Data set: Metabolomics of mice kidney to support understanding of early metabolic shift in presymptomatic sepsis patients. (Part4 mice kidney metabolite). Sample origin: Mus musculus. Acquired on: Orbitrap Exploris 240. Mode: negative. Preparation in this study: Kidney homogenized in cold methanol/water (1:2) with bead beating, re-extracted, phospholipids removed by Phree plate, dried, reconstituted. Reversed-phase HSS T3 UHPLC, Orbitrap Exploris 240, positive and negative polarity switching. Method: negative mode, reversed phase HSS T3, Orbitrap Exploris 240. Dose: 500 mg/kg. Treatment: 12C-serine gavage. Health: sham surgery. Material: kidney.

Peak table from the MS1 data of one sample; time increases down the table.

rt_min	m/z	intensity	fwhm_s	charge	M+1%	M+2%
6.16	328.955	6.1e4	3	-	-	-
6.16	364.188	6.0e4	3	-	-	-
6.16	417.000	5.9e4	3	-	-	-
6.16	494.943	5.4e4	3	-	-	-
6.17	318.167	1.7e5	3	-	-	-
6.17	552.782	1.5e5	3	2	70	-
6.17	366.215	1.5e5	3	-	-	-
6.17	145.051	1.3e5	3	-	-	-
6.17	525.766	1.2e5	3	-	-	-
6.17	372.214	1.2e5	3	-	-	-
6.17	324.133	7.2e4	7	-	-	-
6.17	438.073	6.8e4	2	-	-	-
6.17	518.320	5.6e4	3	-	-	-
6.17	545.258	5.1e4	3	-	-	-
6.18	859.407	1.4e5	3	2	97	-
6.18	809.956	7.6e4	3	2	89	-
6.18	142.051	7.0e4	3	-	-	-
6.18	302.136	6.9e4	3	-	-	-
6.19	380.031	4.1e5	3	1	17	-
6.19	509.213	2.8e5	3	-	-	-
6.19	370.002	2.7e5	3	-	-	-
6.19	117.056	1.7e5	3	-	-	-
6.19	359.974	1.6e5	3	-	-	-
6.19	333.107	1.2e5	3	-	-	-
6.19	335.034	1.2e5	3	-	-	-
6.19	587.230	1.1e5	3	-	-	-
6.19	536.233	1.0e5	3	-	-	-
6.19	361.971	1.0e5	3	-	-	-
6.19	511.211	8.8e4	3	-	-	-
6.19	303.096	8.7e4	2	-	-	-
6.19	371.999	7.7e4	3	-	-	-
6.19	519.242	7.3e4	3	-	-	-
6.19	441.211	6.8e4	3	-	-	-
6.19	619.308	5.9e4	3	-	-	-
6.19	148.044	5.6e4	3	-	-	-
6.21	364.036	4.2e5	3	1	28	-
6.21	379.112	3.9e5	3	1	17	-
6.21	354.007	3.3e5	3	1	37	27
6.21	319.984	2.3e5	3	-	-	-
6.21	389.984	1.6e5	3	-	-	-
6.21	531.246	1.6e5	3	-	-	-
6.21	840.507	1.1e5	3	-	-	-
6.21	360.981	8.3e4	3	-	-	-
6.21	466.207	8.2e4	3	-	-	-
6.21	325.005	8.1e4	3	-	-	-
6.21	391.981	8.0e4	3	-	-	-
6.21	544.224	7.3e4	3	-	-	-
6.21	420.916	6.4e4	3	-	-	-
6.21	306.004	6.2e4	4	-	-	-
6.21	367.044	6.2e4	3	-	-	-
6.21	214.033	6.1e4	3	-	-	-
6.21	291.976	5.9e4	3	-	-	-
6.21	733.387	5.7e4	3	-	-	-
6.21	281.947	5.1e4	3	-	-	-
6.21	371.230	5.1e4	3	-	-	-
6.22	423.202	2.2e5	3	1	16	33
6.22	274.986	1.7e5	3	-	-	-
6.22	691.817	1.6e5	3	2	82	-
6.22	254.928	1.6e5	3	-	-	-
6.22	470.226	1.4e5	3	-	-	-
6.22	272.162	1.1e5	5	-	-	-
6.22	309.955	1.1e5	3	-	-	-
6.22	392.183	1.1e5	3	-	-	-
6.22	517.288	1.0e5	3	-	-	-
6.22	259.130	1.0e5	3	-	-	-
6.22	256.926	9.6e4	3	-	-	-
6.22	316.152	8.0e4	4	-	-	-
6.22	360.177	7.5e4	3	-	-	-
6.22	389.223	7.1e4	3	-	-	-
6.22	450.221	7.0e4	4	-	-	-
6.22	197.043	6.7e4	4	-	-	-
6.22	266.954	6.4e4	3	-	-	-
6.22	277.935	5.8e4	3	-	-	-
6.22	218.952	5.7e4	3	-	-	-
6.22	433.230	5.1e4	3	-	-	-
6.22	287.964	5.1e4	3	-	-	-
6.23	501.218	2.6e5	4	1	20	-
6.23	388.173	1.5e5	3	-	-	-
6.23	582.363	1.0e5	3	-	-	-
6.23	712.437	8.1e4	3	-	-	-
6.23	822.460	6.6e4	3	-	-	-
6.23	619.751	6.5e4	3	2	75	-
6.23	387.225	5.6e4	7	-	-	-
6.24	827.500	1.3e5	3	1	54	-
6.24	574.303	1.2e5	3	-	-	-
6.25	406.050	2.4e5	3	-	-	-
6.25	302.172	2.2e5	3	-	-	-
6.25	254.115	2.1e5	3	-	-	-
6.25	330.167	1.7e5	5	1	24	-
6.25	349.136	1.6e5	3	-	-	-
6.25	396.021	1.6e5	3	-	-	-
6.25	375.121	1.0e5	3	-	-	-
6.25	286.141	9.7e4	3	-	-	-
6.25	416.165	9.2e4	6	-	-	-
6.25	382.175	7.0e4	3	-	-	-
6.25	242.997	6.8e4	3	-	-	-
6.25	385.993	6.7e4	3	-	-	-
6.25	436.134	6.5e4	3	-	-	-
6.25	398.018	5.4e4	3	-	-	-
6.26	322.141	2.4e5	3	1	14	-
6.26	605.258	2.2e5	3	-	-	-
6.26	312.193	1.4e5	3	-	-	-
6.26	503.197	1.4e5	3	-	-	-
6.26	315.096	1.3e5	3	-	-	-
6.26	392.031	1.0e5	3	-	-	-
6.26	347.033	9.5e4	3	-	-	-
6.26	273.008	9.0e4	3	-	-	-
6.26	364.151	7.2e4	3	-	-	-
6.26	460.192	7.0e4	3	-	-	-
6.26	444.196	6.8e4	3	-	-	-
6.26	679.338	6.4e4	3	-	-	-
6.27	429.236	1.6e5	3	-	-	-
6.27	759.890	1.3e5	3	2	106	-
6.27	827.402	1.1e5	3	2	80	-
6.27	425.181	1.1e5	3	-	-	-
6.27	785.417	9.0e4	3	-	-	-
6.27	842.432	6.2e4	3	-	-	-
6.27	488.273	5.5e4	3	-	-	-
6.27	382.144	5.2e4	3	-	-	-
6.27	352.151	5.1e4	3	-	-	-
6.28	261.088	4.0e5	3	-	-	-
6.28	245.013	3.8e5	3	-	-	-
6.28	753.474	1.6e5	3	1	42	-
6.28	500.309	1.3e5	3	-	-	-
6.28	432.106	6.4e4	3	-	-	-
6.28	164.072	5.8e4	3	-	-	-
6.29	599.227	2.1e5	3	-	-	-
6.29	358.198	9.5e4	3	-	-	-
6.29	372.214	9.1e4	3	-	-	-
6.29	301.914	8.2e4	3	-	-	-
6.29	601.225	7.9e4	3	-	-	-
6.29	92.920	7.7e4	86	-	-	-
6.29	471.207	5.2e4	3	-	-	-
6.30	273.146	2.4e5	3	-	-	-
6.30	778.927	2.3e5	3	2	115	-
6.30	311.943	1.7e5	3	-	-	-
6.30	300.193	1.3e5	4	-	-	-
6.30	748.359	1.2e5	3	-	-	-
6.30	314.172	9.8e4	3	-	-	-
6.30	330.203	5.9e4	5	-	-	-
6.30	414.185	5.2e4	3	-	-	-
6.30	795.920	5.2e4	3	-	-	-
6.32	692.293	3.0e5	3	1	31	-
6.32	733.847	2.3e5	3	2	61	-
6.32	158.082	2.0e5	3	-	-	-
6.32	403.220	1.0e5	3	-	-	-
6.32	185.166	8.4e4	3	-	-	-
6.32	377.027	6.3e4	3	-	-	-
6.33	354.020	4.1e5	3	-	-	-
6.33	343.148	3.8e5	3	1	11	-
6.33	319.052	3.3e5	3	1	16	35
6.33	297.143	3.1e5	3	-	-	-
6.33	220.065	2.6e5	3	-	-	-
6.33	356.017	2.4e5	3	-	-	-
6.33	407.193	2.1e5	3	1	18	-
6.33	328.073	2.1e5	3	-	-	-
6.33	355.028	1.8e5	3	-	-	-
6.33	357.025	1.7e5	3	-	-	-
6.33	357.251	1.5e5	3	-	-	-
6.33	513.237	1.5e5	3	-	-	-
6.33	372.083	1.5e5	3	-	-	-
6.33	230.153	1.5e5	3	-	-	-
6.33	397.068	1.4e5	3	-	-	-
6.33	475.011	1.3e5	3	-	-	-
6.33	512.231	1.3e5	3	-	-	-
6.33	365.130	1.3e5	3	-	-	-
6.33	370.084	1.3e5	3	-	-	-
6.33	345.124	1.2e5	3	-	-	-
6.33	318.044	1.0e5	3	-	-	-
6.33	387.056	9.5e4	3	-	-	-
6.33	442.065	9.4e4	3	-	-	-
6.33	498.341	8.4e4	3	-	-	-
6.33	362.054	7.3e4	3	-	-	-
6.33	265.132	7.3e4	3	-	-	-
6.33	378.035	7.0e4	3	-	-	-
6.33	314.134	6.8e4	3	-	-	-
6.33	500.284	6.8e4	2	-	-	-
6.33	252.088	6.7e4	3	-	-	-
6.33	546.211	6.4e4	2	-	-	-
6.33	359.113	6.2e4	3	-	-	-
6.33	358.083	5.9e4	3	-	-	-
6.33	333.076	5.8e4	3	-	-	-
6.33	382.047	5.3e4	3	-	-	-
6.33	433.045	5.1e4	3	-	-	-
6.34	293.151	4.3e5	3	-	-	-
6.34	378.203	3.3e5	3	1	20	-
6.34	458.298	1.2e5	3	-	-	-
6.34	748.865	1.1e5	5	2	72	-
6.34	769.412	8.3e4	3	2	72	-
6.34	492.196	7.0e4	3	-	-	-
6.34	316.151	6.5e4	3	-	-	-
6.34	901.468	5.2e4	3	-	-	-
6.35	652.840	2.1e5	2	2	63	-
6.35	419.194	1.3e5	3	-	-	-
6.35	267.081	1.1e5	3	-	-	-
6.35	947.999	9.9e4	3	2	74	-
6.35	863.370	7.2e4	3	-	-	-
6.35	385.257	5.6e4	3	-	-	-
6.36	129.936	3.4e5	24	-	-	-
6.36	676.324	3.3e5	3	2	71	-
